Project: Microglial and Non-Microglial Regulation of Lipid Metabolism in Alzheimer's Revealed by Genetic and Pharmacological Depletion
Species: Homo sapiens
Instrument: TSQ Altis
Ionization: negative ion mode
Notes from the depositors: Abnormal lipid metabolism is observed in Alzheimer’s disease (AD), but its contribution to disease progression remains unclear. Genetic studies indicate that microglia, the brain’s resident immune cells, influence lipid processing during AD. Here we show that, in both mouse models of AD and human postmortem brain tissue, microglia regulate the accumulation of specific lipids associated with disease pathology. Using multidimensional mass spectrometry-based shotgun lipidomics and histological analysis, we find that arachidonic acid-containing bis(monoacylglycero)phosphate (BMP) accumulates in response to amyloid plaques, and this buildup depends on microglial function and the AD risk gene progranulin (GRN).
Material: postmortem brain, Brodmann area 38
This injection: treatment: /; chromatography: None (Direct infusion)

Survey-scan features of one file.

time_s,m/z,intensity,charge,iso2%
20,604.6,2.8e4,-,-
20,733.8,2.7e4,-,-
20,936.7,2.6e4,-,-
20,736.2,2.3e4,-,-
20,982.3,2.0e4,-,-
20,969.2,1.4e4,-,-
21,895.4,3.5e4,-,-
21,713.4,3.4e4,-,-
21,932.4,2.3e4,-,-
21,645.0,2.2e4,-,-
21,615.1,2.1e4,-,-
21,641.6,2.0e4,-,-
22,615.9,3.8e4,-,-
22,714.8,3.8e4,-,-
22,953.5,3.5e4,-,-
22,976.5,3.3e4,-,-
22,627.3,2.7e4,-,-
22,949.3,1.8e4,-,-
22,725.1,4.9e4,-,-
22,765.1,3.6e4,-,-
22,764.1,3.3e4,-,-
22,907.3,3.2e4,-,-
22,964.6,3.1e4,-,-
22,679.6,3.1e4,-,-
22,933.3,2.8e4,-,-
22,636.6,2.8e4,-,-
22,611.5,2.7e4,-,-
22,942.1,2.0e4,-,-
22,908.9,1.3e4,-,-
23,710.3,5.3e4,-,-
23,616.8,3.6e4,-,-
23,961.5,2.9e4,-,-
23,627.7,2.7e4,-,-
23,988.5,2.1e4,-,-
23,998.5,1.9e4,-,-
24,709.0,7.0e4,-,-
24,771.0,5.4e4,-,-
24,980.5,4.5e4,-,-
24,603.4,3.9e4,-,-
24,724.7,3.9e4,-,-
